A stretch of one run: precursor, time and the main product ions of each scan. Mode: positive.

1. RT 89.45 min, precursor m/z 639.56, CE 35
621.35,100 | 389.36,75 | 406.78,33 | 603.58,20 | 622.30,19 | 424.97,18 | 536.47,17 | 611.65,16 | 505.40,14 | 557.16,14 | 435.19,13 | 606.13,12 | 387.25,11 | 535.58,9 | 421.21,9 | 491.38,9 | 474.67,9 | 493.22,8 | 593.38,8 | 608.49,8 | 457.56,7 | 204.94,7 | 451.38,7 | 456.15,7 | 433.15,7 | 449.10,7 | 407.45,6 | 555.43,6 | 235.04,6 | 367.50,6 | 443.73,6 | 551.90,6 | 202.99,5 | 383.17,5 | 403.15,5 | 341.26,5

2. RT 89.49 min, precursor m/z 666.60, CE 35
385.26,100 | 619.88,33 | 535.20,31 | 648.20,26 | 649.59,26 | 610.10,23 | 313.32,21 | 554.03,19 | 425.85,14 | 609.32,12 | 302.06,12 | 419.33,11 | 493.15,10 | 286.94,10 | 244.26,10 | 603.36,9 | 577.44,8 | 358.93,8 | 372.86,7 | 631.28,7 | 350.53,7 | 368.17,7 | 377.33,6 | 278.24,6 | 375.21,6 | 469.65,6 | 613.30,6 | 506.71,6 | 533.94,6 | 589.38,6 | 638.40,5 | 630.61,5 | 579.31,5 | 311.56,5 | 349.74,5 | 605.59,5

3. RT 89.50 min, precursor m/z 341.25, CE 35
325.19,100 | 307.35,7 | 301.13,3 | 326.23,3 | 247.08,3 | 136.96,3 | 240.16,2 | 249.24,2 | 150.91,2 | 108.87,2

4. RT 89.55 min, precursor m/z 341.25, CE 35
323.30,100 | 305.25,3 | 247.13,3 | 173.01,2 | 313.29,2 | 135.03,2 | 120.95,2

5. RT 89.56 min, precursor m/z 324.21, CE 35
268.13,100 | 212.06,3

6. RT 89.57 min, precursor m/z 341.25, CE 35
325.31,100 | 307.25,8 | 301.23,4 | 122.95,3 | 247.18,2 | 249.25,2 | 137.05,2 | 108.92,2 | 151.00,2

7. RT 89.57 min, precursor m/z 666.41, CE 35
385.23,100 | 648.65,59 | 610.38,36 | 647.97,35 | 384.62,33 | 619.92,27 | 557.30,26 | 643.82,26 | 335.19,18 | 280.79,18 | 494.07,17 | 630.88,16 | 346.57,15 | 303.30,14 | 392.91,14 | 448.72,14 | 469.59,13 | 312.90,13 | 396.60,13 | 399.14,12 | 312.06,11 | 301.30,11 | 612.76,10 | 538.62,10 | 609.50,10 | 635.62,9 | 506.93,9 | 234.19,9 | 553.17,8 | 599.79,8 | 233.14,8 | 536.72,8 | 558.70,7 | 529.54,7 | 560.56,7 | 592.20,7

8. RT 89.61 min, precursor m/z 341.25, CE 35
323.29,100 | 305.30,4 | 173.01,3 | 135.07,3 | 247.27,3 | 223.15,2 | 186.92,2

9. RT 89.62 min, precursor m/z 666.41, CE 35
385.17,100 | 648.40,38 | 609.39,28 | 649.54,16 | 553.33,12 | 617.48,11 | 594.52,10 | 620.38,10 | 431.29,9 | 647.24,9 | 305.55,9 | 634.00,7 | 631.43,7 | 608.24,7 | 554.50,7 | 309.16,6 | 411.23,6 | 473.19,6 | 395.45,5 | 436.29,5 | 591.78,5 | 494.55,5 | 592.45,5 | 458.48,5 | 386.26,4 | 565.75,4 | 599.66,4 | 610.34,4 | 349.66,4 | 270.49,3 | 449.10,3 | 292.51,3 | 373.51,3 | 613.50,3 | 630.76,3 | 205.42,3

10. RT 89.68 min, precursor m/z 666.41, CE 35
385.28,100 | 647.85,10 | 554.30,9 | 609.45,8 | 630.32,8 | 610.66,8 | 648.78,5 | 608.50,5 | 651.01,5 | 319.41,5 | 541.36,5 | 536.16,5 | 238.94,5 | 443.79,4 | 469.62,4 | 635.18,4 | 331.24,4 | 401.71,4 | 623.19,4 | 433.39,4 | 536.80,4 | 334.87,3 | 507.45,3 | 552.13,3 | 528.56,3 | 585.64,3 | 592.62,3 | 205.38,3 | 390.01,3 | 436.32,2 | 590.93,2 | 209.02,2 | 588.12,2 | 451.35,2 | 483.80,2 | 605.82,2

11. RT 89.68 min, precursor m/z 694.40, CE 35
663.32,100 | 413.24,17 | 607.39,9 | 335.35,6 | 676.47,5 | 317.30,5 | 633.43,4 | 412.63,3 | 289.41,2 | 672.29,2

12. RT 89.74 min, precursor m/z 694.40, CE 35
663.37,100 | 413.03,27 | 607.33,8 | 317.36,5 | 677.15,5 | 649.97,3 | 305.21,3 | 287.33,3 | 675.54,3 | 676.24,3 | 552.01,3 | 604.12,3 | 596.68,2 | 658.32,2

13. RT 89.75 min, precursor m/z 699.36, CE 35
453.30,100 | 435.34,47 | 680.85,9 | 454.23,8 | 667.23,4 | 652.76,4 | 288.65,4 | 559.46,4 | 393.32,3 | 287.19,3 | 381.34,2 | 268.98,2 | 493.39,2 | 363.36,2

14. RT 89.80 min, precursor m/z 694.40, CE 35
663.36,100 | 413.03,31 | 607.12,11 | 317.20,7 | 676.73,4 | 335.34,3 | 659.19,3 | 620.72,2 | 433.41,2 | 685.43,2

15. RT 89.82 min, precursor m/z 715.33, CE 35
573.36,100 | 697.52,76 | 633.34,59 | 542.29,42 | 678.60,34 | 310.32,33 | 611.28,33 | 614.24,32 | 584.26,30 | 632.38,29 | 668.27,28 | 271.06,27 | 491.21,27 | 565.72,27 | 523.28,26 | 698.91,26 | 628.29,26 | 641.40,24 | 329.25,23 | 679.44,23 | 441.36,23 | 455.44,23 | 357.23,22 | 445.91,21 | 333.28,21 | 407.35,20 | 568.47,19 | 581.37,18 | 585.15,18 | 699.60,18 | 696.37,17 | 526.30,16 | 474.23,16 | 692.07,16 | 684.95,15 | 682.54,14

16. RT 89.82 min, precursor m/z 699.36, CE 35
453.38,100 | 435.37,44 | 363.35,8 | 681.58,7 | 454.26,6 | 680.75,4 | 287.31,4 | 639.22,4 | 337.33,3 | 491.33,2 | 555.84,2 | 617.83,2

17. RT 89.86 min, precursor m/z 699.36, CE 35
453.25,100 | 435.33,49 | 681.33,6 | 454.34,4 | 638.49,3 | 672.25,3 | 667.27,2 | 663.29,2 | 595.13,2 | 355.17,2 | 491.45,2

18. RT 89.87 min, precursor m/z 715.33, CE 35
697.28,100 | 665.40,76 | 696.58,74 | 573.68,63 | 655.73,55 | 557.36,48 | 698.10,48 | 352.43,45 | 650.51,44 | 571.54,42 | 237.92,41 | 357.31,40 | 671.52,39 | 421.14,31 | 411.24,29 | 460.54,29 | 464.29,28 | 212.31,28 | 611.16,27 | 256.08,27 | 540.57,24 | 680.24,22 | 674.07,21 | 574.45,20 | 268.94,17 | 405.37,17 | 335.32,17 | 641.46,17 | 309.20,15 | 349.02,15 | 344.91,15 | 590.36,14 | 599.67,14 | 355.18,13 | 623.17,13 | 271.12,13

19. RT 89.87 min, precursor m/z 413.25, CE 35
317.20,100 | 395.30,78 | 305.19,61 | 335.33,49 | 377.16,22 | 353.15,21 | 372.27,19 | 299.34,16 | 325.15,14 | 394.43,14 | 209.18,13 | 287.08,13 | 126.91,11 | 255.18,10 | 351.40,10 | 289.19,9 | 186.98,8 | 271.26,8 | 263.14,8 | 168.97,8 | 241.26,7 | 338.94,7 | 227.10,7 | 139.08,7 | 293.24,6 | 171.08,6 | 229.17,6 | 173.02,6 | 191.25,5 | 382.44,5 | 278.93,5 | 381.52,5 | 412.96,5 | 339.79,5 | 135.01,4 | 319.31,4

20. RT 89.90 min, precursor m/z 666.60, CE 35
385.22,100 | 648.51,15 | 630.81,13 | 610.44,12 | 479.42,11 | 649.45,9 | 360.53,8 | 620.54,8 | 287.34,8 | 535.10,8 | 553.57,7 | 248.34,6 | 441.03,6 | 252.90,6 | 522.10,6 | 420.22,6 | 275.41,5 | 464.36,5 | 575.77,5 | 222.72,5 | 447.27,5 | 449.29,5 | 606.47,5 | 619.35,4 | 623.80,4 | 617.35,4 | 201.23,4 | 394.20,4 | 494.12,4 | 574.39,3 | 331.16,3 | 566.54,3 | 578.79,3 | 492.35,3 | 391.27,3 | 532.36,3

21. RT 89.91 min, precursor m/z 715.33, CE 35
697.18,100 | 611.16,76 | 617.54,46 | 572.95,42 | 455.31,42 | 522.24,35 | 661.79,32 | 315.18,25 | 535.16,24 | 652.35,21 | 613.54,21 | 543.40,21 | 509.21,20 | 515.34,19 | 573.62,19 | 380.45,19 | 668.82,19 | 654.49,19 | 699.59,18 | 309.10,17 | 630.67,17 | 584.66,16 | 424.73,16 | 481.06,14 | 641.29,14 | 637.46,14 | 629.12,12 | 647.20,12 | 600.64,11 | 602.79,11 | 679.23,10 | 577.92,10 | 397.30,9 | 574.69,8 | 269.15,8 | 416.19,8

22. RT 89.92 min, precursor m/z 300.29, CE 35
282.23,100

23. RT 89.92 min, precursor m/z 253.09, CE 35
235.10,100 | 150.88,98 | 224.99,54 | 253.07,45 | 217.12,20 | 195.01,18 | 238.07,18 | 177.03,17 | 206.99,16 | 123.04,11 | 178.99,10 | 102.92,10 | 128.92,10 | 193.04,9 | 211.21,9 | 151.93,8 | 204.88,8 | 126.98,8 | 137.02,8 | 95.07,7 | 174.90,7 | 164.90,6 | 197.12,6 | 223.04,6 | 125.90,6 | 132.92,6 | 185.04,6 | 181.00,5 | 239.25,5 | 111.03,5 | 183.14,5 | 169.13,5 | 158.80,4 | 210.57,4 | 153.14,3 | 163.05,3

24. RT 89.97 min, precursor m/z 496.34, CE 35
479.56,100 | 184.04,36 | 478.84,33 | 185.05,8 | 409.32,2

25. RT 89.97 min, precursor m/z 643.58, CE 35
335.43,100 | 625.25,32 | 336.45,32 | 597.41,15 | 626.75,15 | 373.43,13 | 293.24,13 | 487.39,11 | 611.19,10 | 360.48,10 | 396.13,9 | 583.06,9 | 572.04,9 | 308.44,9 | 292.33,8 | 362.12,8 | 554.39,8 | 391.26,8 | 345.07,8 | 607.02,7 | 499.09,7 | 477.14,7 | 548.44,7 | 558.46,7 | 311.07,7 | 295.19,6 | 586.00,6 | 600.70,6 | 539.47,6 | 466.03,6 | 431.12,5 | 509.41,5 | 602.15,5 | 587.21,5 | 581.54,5 | 337.42,5

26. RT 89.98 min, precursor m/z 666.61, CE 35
385.04,100 | 648.21,25 | 610.23,21 | 535.29,21 | 620.13,18 | 609.35,13 | 635.61,13 | 253.15,12 | 581.25,11 | 565.17,11 | 542.45,11 | 521.14,10 | 370.22,10 | 478.63,10 | 279.45,9 | 561.97,9 | 536.16,8 | 230.86,8 | 623.22,8 | 352.26,8 | 565.96,8 | 247.06,8 | 630.77,7 | 220.87,7 | 318.39,7 | 413.87,6 | 512.10,6 | 420.50,6 | 507.45,6 | 312.91,6 | 563.51,6 | 636.71,6 | 538.41,5 | 476.00,5 | 287.11,5 | 399.36,5

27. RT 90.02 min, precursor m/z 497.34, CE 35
479.37,100 | 184.03,35 | 478.34,13 | 185.03,9

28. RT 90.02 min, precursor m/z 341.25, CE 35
323.21,100 | 305.24,5 | 172.93,4 | 247.21,3 | 120.90,2 | 135.00,2

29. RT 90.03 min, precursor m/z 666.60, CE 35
648.31,100 | 385.24,58 | 610.28,25 | 287.34,23 | 553.13,22 | 311.25,21 | 620.37,16 | 420.07,14 | 631.17,13 | 588.30,12 | 534.46,11 | 413.46,11 | 617.52,10 | 625.59,10 | 408.35,10 | 650.21,9 | 595.47,8 | 309.43,8 | 621.24,8 | 368.15,8 | 578.34,7 | 347.27,7 | 303.61,6 | 273.29,6 | 559.00,6 | 609.59,6 | 612.94,6 | 593.30,6 | 607.54,6 | 638.53,6 | 293.35,6 | 496.58,6 | 606.37,6 | 604.80,5 | 420.83,5 | 498.39,5

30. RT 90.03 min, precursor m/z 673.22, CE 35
654.29,100 | 656.20,78 | 655.29,65 | 419.26,58 | 514.11,52 | 581.58,51 | 408.27,44 | 626.18,43 | 641.49,41 | 568.19,36 | 399.28,35 | 613.53,35 | 479.24,35 | 286.86,30 | 629.23,28 | 624.47,27 | 625.47,27 | 620.07,24 | 619.07,24 | 635.86,22 | 309.21,20 | 590.89,19 | 580.32,19 | 359.03,17 | 639.39,17 | 509.22,17 | 583.34,16 | 543.43,16 | 498.16,15 | 451.43,15 | 627.01,15 | 615.44,14 | 485.24,14 | 535.61,13 | 608.85,13 | 510.90,10

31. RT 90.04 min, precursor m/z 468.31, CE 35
450.20,100 | 327.38,71 | 451.14,10 | 296.26,6 | 437.08,5 | 418.53,4 | 440.21,4 | 257.27,4 | 292.43,3 | 191.08,3 | 207.90,3 | 267.98,3 | 426.64,2 | 159.09,2 | 188.22,2 | 368.77,2 | 255.40,2

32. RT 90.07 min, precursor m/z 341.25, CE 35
323.26,100 | 305.32,4 | 247.20,3 | 173.06,3 | 120.96,2 | 186.92,2

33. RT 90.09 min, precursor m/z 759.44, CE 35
741.28,100 | 475.07,19 | 441.31,19 | 551.32,18 | 389.04,17 | 415.27,17 | 713.34,16 | 628.38,14 | 357.12,14 | 654.93,14 | 565.55,14 | 646.20,13 | 385.51,13 | 527.42,13 | 759.56,12 | 593.50,12 | 450.49,12 | 585.60,12 | 345.22,11 | 477.32,11 | 281.25,10 | 221.11,10 | 601.36,10 | 685.51,10 | 439.51,10 | 317.26,10 | 357.91,10 | 390.81,10 | 692.76,9 | 584.64,9 | 529.78,8 | 577.66,8 | 508.44,8 | 723.25,8 | 469.28,8 | 300.22,7

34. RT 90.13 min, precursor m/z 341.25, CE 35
323.25,100 | 305.22,4 | 247.21,4 | 172.96,3 | 121.04,2 | 183.04,2

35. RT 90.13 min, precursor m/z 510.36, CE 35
492.23,100 | 473.84,35 | 352.37,24 | 466.28,23 | 204.06,23 | 464.44,19 | 375.18,16 | 330.21,15 | 492.98,14 | 437.77,12 | 496.61,12 | 420.14,11 | 446.05,10 | 479.10,9 | 452.49,9 | 447.32,8 | 474.65,8 | 281.16,8 | 456.16,7 | 394.60,7 | 253.89,7 | 340.46,7 | 387.15,6 | 237.18,6 | 195.27,6 | 408.21,6 | 326.29,6 | 146.04,5 | 389.28,4 | 482.26,4 | 282.98,3 | 348.35,3 | 331.26,3 | 476.18,3

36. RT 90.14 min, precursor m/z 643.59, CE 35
335.35,100 | 599.65,24 | 625.48,23 | 336.28,20 | 243.19,18 | 620.13,18 | 598.63,17 | 341.37,16 | 624.84,15 | 385.27,15 | 330.86,14 | 191.96,12 | 337.49,12 | 588.05,12 | 295.03,11 | 433.82,11 | 526.25,11 | 613.56,10 | 607.13,10 | 452.12,9 | 455.09,9 | 582.60,9 | 214.99,9 | 431.48,9 | 238.08,8 | 521.29,8 | 481.30,8 | 508.09,8 | 308.74,7 | 499.45,7 | 392.27,7 | 549.12,7 | 483.27,7 | 611.61,6 | 399.49,6 | 340.27,6

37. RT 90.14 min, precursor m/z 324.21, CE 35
268.13,100 | 212.11,3

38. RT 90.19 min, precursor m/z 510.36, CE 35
492.32,100 | 493.24,87 | 465.79,44 | 461.08,37 | 474.84,37 | 478.84,33 | 352.29,31 | 398.27,27 | 436.08,25 | 225.23,24 | 380.01,23 | 446.77,22 | 426.24,21 | 382.98,19 | 487.65,16 | 472.24,16 | 272.08,15 | 464.00,15 | 436.92,15 | 269.95,14 | 375.34,13 | 373.03,13 | 404.23,12 | 236.83,11 | 227.80,11 | 326.57,11 | 293.21,11 | 213.98,11 | 450.10,11 | 279.39,11 | 325.10,9 | 435.13,9 | 466.52,9 | 313.18,8 | 496.46,8 | 195.08,7

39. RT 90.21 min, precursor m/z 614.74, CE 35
579.20,100 | 596.39,92 | 597.32,55 | 307.40,49 | 557.42,43 | 467.65,40 | 551.29,34 | 595.62,30 | 470.05,28 | 475.59,26 | 210.02,25 | 275.32,22 | 547.58,21 | 522.67,20 | 520.54,19 | 561.72,19 | 568.56,17 | 465.29,16 | 567.73,15 | 461.37,14 | 569.69,14 | 572.14,13 | 353.32,13 | 309.44,13 | 565.79,13 | 230.88,12 | 534.65,11 | 363.24,11 | 265.08,11 | 350.30,9 | 231.97,9 | 583.29,8 | 409.14,8 | 391.49,8 | 294.08,7 | 305.26,7

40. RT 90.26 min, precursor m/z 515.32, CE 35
485.92,100 | 426.94,85 | 202.90,75 | 497.26,64 | 478.33,54 | 473.34,48 | 239.92,48 | 440.76,46 | 335.01,40 | 479.42,39 | 249.12,36 | 402.20,26 | 322.81,26 | 331.95,22 | 208.93,21 | 469.38,21 | 455.42,19 | 498.35,19 | 415.25,18 | 311.00,17 | 437.39,15 | 162.81,14 | 313.31,14 | 339.62,14 | 403.14,14 | 188.18,13 | 451.57,13 | 496.57,12 | 506.39,12 | 185.24,12 | 279.12,12 | 154.01,11 | 351.03,11 | 156.00,11 | 457.41,10 | 383.62,10

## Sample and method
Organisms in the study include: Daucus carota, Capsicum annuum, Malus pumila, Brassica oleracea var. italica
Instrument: LTQ-FT (Thermo Fisher Scientific)
Run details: organism: Capsicum annuum; tissue: fruit; isolate: KDRI2022_SE62_KP009
Dataset: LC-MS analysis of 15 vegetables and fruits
